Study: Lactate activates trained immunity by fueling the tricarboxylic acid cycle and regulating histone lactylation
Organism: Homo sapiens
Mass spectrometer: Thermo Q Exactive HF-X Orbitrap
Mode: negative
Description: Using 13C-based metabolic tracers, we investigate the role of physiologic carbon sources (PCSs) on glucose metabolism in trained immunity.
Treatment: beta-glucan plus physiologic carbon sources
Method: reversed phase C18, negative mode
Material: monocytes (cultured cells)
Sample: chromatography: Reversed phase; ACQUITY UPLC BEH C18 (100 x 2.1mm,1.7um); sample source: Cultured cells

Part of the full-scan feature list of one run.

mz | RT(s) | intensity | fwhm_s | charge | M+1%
246.0171 | 92 | 2.1e4 | 7 | - | -
94.9806 | 92 | 8.4e4 | 27 | - | -
138.9876 | 92 | 1.1e4 | 46 | - | -
176.0387 | 93 | 2.3e4 | 27 | - | -
151.0262 | 93 | 2.4e5 | 11 | - | -
239.8713 | 93 | 2.9e4 | 39 | - | -
187.1088 | 93 | 1.8e4 | 17 | - | -
174.0408 | 93 | 1.0e4 | 37 | - | -
145.0507 | 94 | 8.1e4 | 11 | - | -
154.9475 | 94 | 5.2e4 | 22 | - | -
325.1073 | 94 | 1.3e5 | 41 | - | -
478.1244 | 94 | 6.3e4 | 11 | 1 | 18
237.8710 | 94 | 5.1e4 | 41 | - | -
166.0510 | 94 | 2.9e4 | 24 | - | -
138.0561 | 94 | 1.3e4 | 34 | - | -
276.9312 | 94 | 1.1e4 | 28 | - | -
124.0074 | 95 | 2.4e5 | 12 | 1 | 3
135.0314 | 95 | 7.5e4 | 10 | - | -
133.1063 | 95 | 6.6e4 | 30 | - | -
208.9345 | 95 | 5.6e4 | 26 | - | -
231.9315 | 95 | 5.5e4 | 46 | - | -
234.8720 | 95 | 5.0e4 | 38 | - | -
384.0091 | 95 | 3.2e4 | 8 | - | -
236.8703 | 95 | 3.1e4 | 38 | - | -
187.9419 | 95 | 3.0e4 | 46 | - | -
397.0312 | 95 | 2.7e4 | 33 | - | -
267.0648 | 95 | 2.5e4 | 11 | - | -
238.0389 | 95 | 2.4e4 | 11 | - | -
262.0388 | 95 | 1.7e4 | 54 | - | -
112.9373 | 95 | 1.5e4 | 34 | - | -
236.9878 | 95 | 1.2e4 | 28 | - | -
258.9208 | 95 | 1.2e4 | 19 | - | -
276.0909 | 95 | 1.0e4 | 6 | - | -
172.9580 | 95 | 2.3e5 | 44 | - | -
270.9751 | 95 | 1.4e4 | 26 | - | -
288.9858 | 95 | 1.2e4 | 26 | - | -
345.0985 | 95 | 9.9e3 | 6 | - | -
75.0087 | 96 | 1.5e5 | 8 | - | -
210.9316 | 96 | 2.1e4 | 26 | - | -
212.9159 | 96 | 1.1e4 | 30 | - | -
101.0244 | 97 | 5.2e4 | 36 | - | -
242.8725 | 97 | 3.3e4 | 38 | - | -
218.9632 | 97 | 2.7e4 | 37 | - | -
169.9918 | 97 | 2.6e4 | 22 | - | -
99.0452 | 97 | 1.9e4 | 92 | - | -
167.0561 | 97 | 1.5e4 | 7 | - | -
135.0507 | 97 | 4.3e4 | 4 | - | -
126.0020 | 97 | 3.4e4 | 21 | - | -
198.9543 | 99 | 3.1e4 | 33 | - | -
75.0087 | 99 | 1.8e5 | 7 | - | -
88.9880 | 99 | 9.0e4 | 24 | - | -
170.0240 | 99 | 3.6e4 | 19 | - | -
261.1532 | 99 | 1.5e4 | 11 | - | -
238.8699 | 100 | 5.7e4 | 40 | - | -
267.0653 | 100 | 2.3e4 | 12 | - | -
217.0651 | 100 | 1.4e4 | 12 | - | -
172.0211 | 100 | 1.0e4 | 18 | - | -
124.0074 | 101 | 1.9e5 | 5 | - | -
226.0389 | 101 | 1.6e4 | 23 | - | -
167.0561 | 101 | 1.4e4 | 3 | - | -
201.1245 | 101 | 1.2e4 | 16 | - | -
240.8706 | 101 | 8.2e4 | 40 | - | -
263.0438 | 101 | 2.2e4 | 9 | - | -
128.0176 | 101 | 1.7e4 | 22 | - | -
227.0672 | 102 | 1.8e4 | 11 | - | -
208.0285 | 102 | 9.2e4 | 26 | - | -
232.0283 | 103 | 1.2e4 | 7 | - | -
262.1294 | 103 | 4.0e4 | 15 | 1 | 14
335.0607 | 103 | 2.9e4 | 42 | 1 | 14
125.0357 | 103 | 2.2e4 | 24 | - | -
449.0241 | 103 | 2.0e4 | 22 | - | -
119.0363 | 104 | 5.4e4 | 25 | - | -
194.0492 | 104 | 5.1e4 | 23 | - | -
202.1085 | 104 | 1.2e4 | 18 | - | -
280.0493 | 105 | 4.2e4 | 24 | 1 | 11
124.0074 | 105 | 1.8e5 | 12 | - | -
134.0442 | 105 | 9.6e3 | 15 | - | -
326.1107 | 106 | 1.5e4 | 42 | - | -
246.0439 | 106 | 1.1e5 | 23 | 1 | 11
75.0087 | 107 | 1.6e5 | 5 | - | -
150.0422 | 108 | 1.1e4 | 9 | - | -
273.1452 | 110 | 6.4e4 | 15 | 1 | 14
267.0645 | 110 | 3.5e4 | 10 | - | -
171.0664 | 110 | 1.3e4 | 9 | - | -
248.0595 | 110 | 1.3e4 | 29 | - | -
305.0470 | 112 | 7.1e4 | 23 | - | -
392.0880 | 112 | 3.6e4 | 25 | - | -
309.1123 | 112 | 3.2e4 | 26 | 1 | 11
231.0443 | 112 | 1.1e4 | 23 | - | -
250.0388 | 112 | 1.1e4 | 19 | - | -
112.0517 | 112 | 1.3e5 | 3 | - | -
543.1388 | 112 | 9.9e4 | 17 | - | -
204.0335 | 112 | 4.5e4 | 8 | - | -
214.9492 | 112 | 2.0e4 | 26 | - | -
230.0127 | 112 | 1.8e4 | 9 | - | -
75.0087 | 112 | 1.6e5 | 8 | - | -
619.1081 | 112 | 1.5e4 | 27 | 1 | 39
490.9403 | 112 | 1.1e4 | 22 | - | -
303.0500 | 113 | 2.3e5 | 23 | 1 | 11
236.0596 | 113 | 4.8e4 | 41 | 1 | 9
